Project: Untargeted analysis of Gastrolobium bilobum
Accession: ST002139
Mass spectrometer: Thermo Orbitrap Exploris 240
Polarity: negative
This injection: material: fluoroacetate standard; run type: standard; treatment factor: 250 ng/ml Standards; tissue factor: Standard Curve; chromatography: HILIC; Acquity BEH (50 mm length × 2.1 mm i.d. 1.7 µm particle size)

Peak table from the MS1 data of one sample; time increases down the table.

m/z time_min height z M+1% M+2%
474.0412 0.37 4.8e4 - - -
224.8711 0.37 4.1e4 - - -
134.0347 0.37 3.5e4 - - -
362.0447 0.37 3.4e4 - - -
189.8580 0.38 7.1e4 - - -
244.8968 0.38 4.3e4 - - -
356.1716 0.38 3.5e4 - - -
368.9662 0.38 3.3e4 - - -
261.8924 0.38 3.1e4 - - -
350.8899 0.38 2.8e4 - - -
147.9630 0.38 2.8e4 - - -
444.0036 0.38 2.8e4 - - -
321.1667 0.38 5.1e4 - - -
385.8480 0.38 3.2e4 - - -
316.9213 0.38 1.8e5 - - -
387.0212 0.38 4.0e4 - - -
219.9191 0.38 3.2e4 - - -
187.8610 0.38 1.2e5 - - -
207.9187 0.38 4.6e4 - - -
263.8898 0.38 2.9e4 - - -
437.9701 0.38 2.9e4 - - -
277.0668 0.39 8.1e4 - - -
136.8629 0.39 5.0e4 - - -
227.9067 0.39 3.5e4 - - -
316.7392 0.39 3.1e4 - - -
323.1324 0.39 3.0e4 - - -
355.0829 0.39 2.6e4 - - -
259.8162 0.39 1.0e5 - - -
238.8931 0.39 5.8e4 - - -
215.8767 0.39 5.5e4 - - -
332.8953 0.39 4.4e4 - - -
306.1419 0.39 4.1e4 - - -
317.8305 0.39 2.9e4 - - -
173.8288 0.39 2.8e4 - - -
194.8557 0.39 2.5e5 - - -
215.0926 0.39 6.5e4 - - -
255.8833 0.39 5.7e4 - - -
218.8765 0.39 2.6e4 - - -
315.8335 0.39 4.2e4 - - -
219.8455 0.39 2.5e4 - - -
174.9263 0.39 3.1e4 - - -
249.8487 0.39 2.5e4 - - -
196.8531 0.40 2.3e5 - - -
201.0768 0.40 7.1e4 - - -
227.0576 0.40 4.7e4 - - -
156.8658 0.40 3.3e4 - - -
140.9862 0.40 3.1e4 - - -
155.8656 0.40 2.2e5 - - -
198.8507 0.40 9.2e4 - - -
224.9088 0.40 5.5e4 - - -
363.0458 0.40 5.4e4 - - -
154.8688 0.40 4.6e4 - - -
263.9177 0.40 4.3e4 - - -
96.0203 0.40 3.1e4 - - -
257.8192 0.40 2.8e5 - - -
435.1879 0.40 1.5e5 - - -
293.0157 0.40 4.5e4 - - -
294.0419 0.40 3.9e4 - - -
119.9075 0.40 3.4e4 - - -
256.8220 0.40 3.2e4 - - -
269.1312 0.40 3.1e4 - - -
231.8849 0.40 2.6e4 - - -
278.0681 0.40 2.6e5 1 8 -
256.0860 0.40 9.4e4 - - -
132.9002 0.40 7.9e4 - - -
314.1392 0.40 6.9e4 - - -
250.9198 0.40 5.4e4 - - -
261.0780 0.40 4.8e4 - - -
520.1655 0.40 4.3e4 - - -
265.1479 0.40 3.7e4 - - -
349.9160 0.40 3.6e4 - - -
151.8741 0.40 3.0e4 - - -
262.9760 0.40 2.9e4 - - -
199.8051 0.41 6.8e4 - - -
207.0697 0.41 4.2e4 - - -
297.8691 0.41 3.3e4 - - -
484.0941 0.41 2.5e4 - - -
145.0506 0.41 9.2e4 - - -
163.9120 0.41 5.9e4 - - -
234.8200 0.41 5.2e4 - - -
226.9092 0.41 4.5e4 - - -
157.8628 0.41 4.2e4 - - -
161.8847 0.41 3.8e4 - - -
169.0215 0.41 2.5e4 - - -
236.8173 0.41 2.4e4 - - -
262.9076 0.41 4.1e4 - - -
80.0016 0.41 4.1e4 - - -
62.9854 0.41 3.1e4 - - -
299.8663 0.41 2.6e4 - - -
171.0121 0.41 3.5e4 - - -
179.9242 0.41 3.2e4 - - -
405.0374 0.41 3.0e4 - - -
165.0190 0.41 2.8e4 - - -
359.0262 0.42 4.8e4 - - -
227.0610 0.42 3.2e4 - - -
118.0159 0.42 3.0e4 - - -
234.0343 0.43 3.7e4 - - -
270.1711 0.43 2.4e4 - - -
306.8806 0.43 3.2e4 - - -
244.9762 0.43 3.0e4 - - -
160.9184 0.44 5.9e4 - - -
156.0183 0.44 4.1e4 - - -
197.8899 0.44 2.7e4 - - -
192.8406 0.44 3.5e4 - - -
162.8390 0.44 2.6e4 - - -
100.9263 0.44 2.9e4 - - -
134.8652 0.44 9.0e4 - - -
204.9246 0.44 7.2e4 - - -
202.9064 0.44 3.4e4 - - -
118.9268 0.44 3.1e4 - - -
216.8806 0.45 4.3e4 - - -
289.9021 0.45 3.6e4 - - -
96.0203 0.45 3.3e4 - - -
201.0769 0.45 5.6e4 - - -
160.0378 0.45 3.6e4 - - -
102.9378 0.45 4.3e4 - - -
228.9445 0.45 2.6e4 - - -
279.0639 0.46 3.3e4 - - -
287.0367 0.46 2.5e4 - - -
219.8722 0.46 3.3e4 - - -
134.0347 0.46 2.7e4 - - -
97.9650 0.46 2.8e4 - - -
316.8905 0.46 2.7e4 - - -
360.0022 0.46 2.4e4 - - -
250.0480 0.46 2.7e4 - - -
455.1381 0.47 2.5e4 - - -
449.1502 0.47 1.2e5 1 22 -
173.8288 0.47 3.9e4 - - -
236.8305 0.47 2.6e4 - - -
447.1345 0.47 4.7e4 - - -
98.9391 0.47 2.7e5 - - -
216.0878 0.47 3.8e4 - - -
217.8540 0.47 2.4e4 - - -
315.8335 0.48 2.6e4 - - -
188.9497 0.48 1.2e5 - - -
174.9262 0.48 2.6e4 - - -
184.9160 0.48 2.8e4 - - -
132.8679 0.48 1.3e5 - - -
216.8538 0.49 7.8e4 - - -
160.9355 0.49 5.2e4 - - -
106.0285 0.49 2.5e4 - - -
177.9030 0.49 4.7e4 - - -
144.9160 0.49 3.5e4 - - -
158.9755 0.50 3.6e4 - - -
114.9341 0.50 4.8e4 - - -
289.8905 0.50 4.5e4 - - -
218.9694 0.50 3.2e4 - - -
134.0347 0.50 2.6e4 - - -
133.9918 0.51 7.0e4 - - -
167.8367 0.51 1.9e5 - - -
223.9084 0.51 3.0e4 - - -
66.0098 0.51 8.3e4 - - -
174.8871 0.51 3.6e4 - - -
140.9861 0.51 2.5e4 - - -
299.9192 0.52 1.7e5 - - -
280.8984 0.52 3.4e4 - - -
169.8340 0.52 2.2e5 - - -
238.9317 0.52 3.6e4 - - -
207.0698 0.52 2.4e4 - - -
144.9159 0.52 3.5e4 - - -
293.1760 0.52 8.3e4 - - -
195.8552 0.53 2.8e4 - - -
312.8362 0.53 1.4e5 - - -
273.8913 0.53 7.1e4 - - -
179.9029 0.53 2.6e4 - - -
94.9250 0.53 4.2e4 - - -
202.8821 0.53 3.6e4 - - -
390.8701 0.53 3.2e4 - - -
227.0543 0.53 3.2e4 - - -
316.7392 0.54 3.4e4 - - -
316.9480 0.55 3.4e4 - - -
100.9292 0.55 2.9e4 - - -
121.0394 0.55 3.3e4 - - -
144.9918 0.55 2.6e4 - - -
192.8406 0.55 2.9e4 - - -
265.1480 0.55 4.4e4 - - -
100.9292 0.56 3.1e4 - - -
294.8310 0.56 2.4e4 - - -
104.9539 0.56 5.1e4 - - -
92.9280 0.56 6.1e4 - - -
172.9580 0.56 2.6e4 - - -
250.0480 0.57 2.9e4 - - -
334.8918 0.57 2.4e4 - - -
131.0350 0.57 5.4e4 - - -
230.9602 0.57 5.3e4 - - -
216.0127 0.57 3.1e4 - - -
367.9064 0.57 3.2e4 - - -
112.9993 0.58 2.5e4 - - -
262.9076 0.58 2.6e4 - - -
440.1357 0.58 3.7e4 - - -
201.0769 0.58 3.9e4 - - -
332.9221 0.59 2.7e4 - - -
101.9315 0.59 2.4e4 - - -
237.9499 0.60 3.9e4 - - -
217.1195 0.60 2.7e4 - - -
134.0346 0.60 2.6e4 - - -
379.1565 0.60 2.6e4 - - -
348.9074 0.60 6.7e4 - - -
333.9380 0.60 2.6e4 - - -
128.9286 0.61 5.9e4 - - -
227.0590 0.61 3.9e4 - - -
144.9161 0.61 2.8e4 - - -
140.9861 0.61 2.5e4 - - -
390.8703 0.62 4.2e4 - - -
298.1564 0.62 2.7e4 - - -
223.9001 0.62 4.7e4 - - -
134.0473 0.62 2.4e4 - - -
187.0612 0.62 6.5e4 - - -
227.0546 0.62 4.0e4 - - -
255.8808 0.62 2.6e4 - - -
449.1500 0.63 9.0e4 1 29 -
170.9443 0.63 3.0e4 - - -
187.8611 0.63 3.1e4 - - -
122.0234 0.63 2.6e4 - - -
112.0152 0.63 3.1e4 - - -
209.0855 0.63 3.0e4 - - -
173.0456 0.63 2.7e4 - - -
121.0394 0.63 2.6e4 - - -
177.9131 0.63 2.4e4 - - -
286.9509 0.63 6.2e4 - - -
313.8366 0.63 4.4e4 - - -
230.9602 0.64 3.0e4 - - -
360.0018 0.64 2.7e4 - - -
66.0098 0.64 8.3e4 - - -
134.0347 0.64 2.8e4 - - -
118.0159 0.65 2.9e4 - - -
281.9246 0.66 2.6e4 - - -
181.0719 0.67 2.5e4 - - -
242.1763 0.67 3.2e4 - - -
172.9580 0.67 2.6e4 - - -
140.9861 0.68 2.5e4 - - -
190.8426 0.68 4.1e4 - - -
98.9391 0.69 2.3e5 - - -
220.8985 0.69 2.7e4 - - -
227.0537 0.69 3.0e4 - - -
145.0507 0.69 4.2e4 - - -
332.9221 0.69 2.5e4 - - -
305.2158 0.69 2.5e4 - - -
161.0455 0.70 3.3e4 - - -
192.9114 0.70 2.8e4 - - -
68.0142 0.70 4.3e4 - - -
172.8304 0.70 3.8e4 - - -
236.8304 0.70 2.6e4 - - -
216.9446 0.70 4.3e4 - - -
192.8406 0.70 2.6e4 - - -
174.9262 0.70 2.4e4 - - -
82.9719 0.71 3.5e4 - - -
100.9291 0.71 3.0e4 - - -
367.9062 0.71 2.9e4 - - -
350.9697 0.71 2.4e4 - - -
155.8742 0.71 3.8e4 - - -
145.0393 0.71 2.5e4 - - -
269.1313 0.71 2.7e4 - - -
137.0356 0.72 6.1e4 - - -
315.8336 0.72 2.6e4 - - -
184.9160 0.72 3.2e4 - - -
168.8363 0.73 3.4e4 - - -
170.8333 0.73 4.5e4 - - -
163.8973 0.73 2.8e4 - - -
118.9307 0.73 3.0e4 - - -
236.9608 0.73 4.0e4 - - -
206.9217 0.74 2.4e4 - - -
246.9274 0.74 2.4e4 - - -
122.0234 0.75 2.8e4 - - -
119.9470 0.75 2.2e5 - - -
265.9506 0.75 3.1e4 - - -
250.0480 0.75 2.8e4 - - -
281.9247 0.75 2.7e4 - - -
244.8487 0.75 2.8e4 - - -
192.9114 0.75 2.5e4 - - -
291.2001 0.76 3.4e4 - - -
171.8315 0.76 1.2e5 - - -
449.1503 0.76 4.6e4 - - -
329.8105 0.76 2.7e4 - - -
195.8552 0.76 3.1e4 - - -
100.9291 0.76 3.2e4 - - -
326.1879 0.77 4.5e4 - - -
381.1740 0.77 3.5e4 - - -
144.9160 0.77 2.8e4 - - -
97.9650 0.77 2.8e4 - - -
80.0016 0.77 3.4e4 - - -
134.0347 0.77 3.2e4 - - -
314.8787 0.77 3.2e4 - - -
187.0977 0.77 2.7e4 - - -
272.8833 0.78 9.7e4 - - -
316.7393 0.78 3.2e4 - - -
367.9063 0.78 2.8e4 - - -
63.9926 0.78 2.5e4 - - -
306.8807 0.78 2.6e4 - - -
278.0005 0.78 2.4e4 - - -
218.9634 0.79 2.9e4 - - -
94.9250 0.79 3.9e4 - - -
316.9207 0.79 2.9e4 - - -
349.9116 0.79 2.6e4 - - -
82.9719 0.79 3.4e4 - - -
196.9470 0.80 2.6e4 - - -
160.0377 0.80 4.3e4 - - -
173.0456 0.80 4.1e4 - - -
100.9293 0.80 2.8e4 - - -
202.9289 0.80 2.4e4 - - -
101.9809 0.80 3.4e4 - - -
277.1843 0.81 4.0e4 - - -
332.8954 0.81 2.7e4 - - -
316.9480 0.81 3.0e4 - - -
227.0596 0.81 4.0e4 - - -
262.9076 0.82 2.9e4 - - -
203.0737 0.82 2.6e4 - - -
196.9020 0.82 3.1e4 - - -
165.8945 0.82 3.0e4 - - -
233.9726 0.82 2.4e4 - - -
163.8970 0.82 3.4e4 - - -
313.8365 0.82 2.8e4 - - -
396.1463 0.83 3.1e4 - - -
328.8102 0.83 7.4e4 - - -
180.8130 0.83 3.4e4 - - -
211.7862 0.83 3.0e4 - - -
213.7839 0.83 4.9e4 - - -
305.2158 0.83 3.0e4 - - -
306.8810 0.83 2.5e4 - - -
178.8441 0.83 5.2e4 - - -
197.8522 0.84 3.4e4 - - -
96.0203 0.84 3.4e4 - - -
291.8572 0.84 3.1e4 - - -
468.1670 0.84 2.5e4 - - -
180.8421 0.84 5.1e4 - - -
233.9361 0.84 4.1e4 - - -
176.8173 0.84 3.1e4 - - -
317.9107 0.85 2.6e4 - - -
313.9310 0.85 6.3e4 - - -
80.0016 0.85 4.1e4 - - -
254.0154 0.85 3.5e4 - - -
286.9120 0.85 3.4e4 - - -
215.7816 0.85 3.0e4 - - -
273.8829 0.85 2.8e4 - - -
80.9169 0.85 2.6e4 - - -
178.8152 0.85 4.9e4 - - -
134.0472 0.85 3.8e4 - - -
118.0159 0.85 2.9e4 - - -
78.9189 0.86 3.3e4 - - -
144.9918 0.86 3.1e4 - - -
332.9221 0.86 2.5e4 - - -
383.1896 0.86 2.6e5 1 31 -
238.8932 0.86 3.5e4 - - -
226.9963 0.86 2.7e4 - - -
83.9310 0.86 2.6e4 - - -
147.0186 0.86 3.1e4 - - -
269.1314 0.87 2.4e4 - - -
235.9536 0.87 1.7e5 - - -
209.0853 0.87 3.8e4 - - -
144.9161 0.87 2.7e4 - - -
213.9372 0.87 3.8e4 - - -
440.1359 0.87 2.9e4 - - -
227.0540 0.88 3.3e4 - - -
93.0079 0.88 2.7e5 - - -
315.8933 0.88 3.7e4 - - -
134.0347 0.89 2.9e4 - - -
262.9077 0.89 2.7e4 - - -
298.1566 0.89 2.6e4 - - -
82.0285 0.89 2.9e4 - - -
118.0159 0.89 3.5e4 - - -
121.0394 0.89 3.2e4 - - -
147.0186 0.89 3.0e4 - - -
195.8552 0.89 2.6e4 - - -
165.0226 0.89 4.8e4 - - -
227.0587 0.90 4.9e4 - - -
305.8763 0.90 3.6e4 - - -
272.9117 0.90 2.8e4 - - -
115.9207 0.91 2.3e5 - - -
244.9681 0.91 1.0e5 - - -
172.9470 0.91 4.0e4 - - -
297.9400 0.91 3.1e4 - - -
336.9480 0.91 2.5e4 - - -
201.0380 0.92 7.8e4 - - -
224.9993 0.92 5.1e4 - - -
201.9575 0.92 4.3e4 - - -
256.9372 0.92 3.9e4 - - -
172.9582 0.92 2.7e4 - - -
298.1563 0.92 2.4e4 - - -
98.9392 0.92 2.2e5 - - -
229.9524 0.92 1.5e5 - - -
189.9495 0.92 8.3e4 - - -
189.9760 0.92 6.6e4 - - -
162.9571 0.92 2.7e4 - - -
148.9801 0.92 2.4e4 - - -
227.0554 0.92 4.8e4 - - -
197.8080 0.92 2.8e4 - - -
262.9895 0.93 2.8e4 - - -
144.9160 0.93 2.6e4 - - -
172.8305 0.93 2.5e4 - - -
204.0855 0.93 7.0e4 - - -
241.9737 0.93 3.8e4 - - -
215.9368 0.93 3.1e4 - - -
273.9272 0.93 2.7e4 - - -
118.9268 0.93 2.6e4 - - -
155.8741 0.93 2.5e4 - - -
315.8335 0.93 3.0e4 - - -
304.0859 0.93 2.9e4 - - -
292.9870 0.93 2.5e4 - - -
185.9474 0.93 2.4e4 - - -
157.0118 0.93 2.2e5 1 9 -
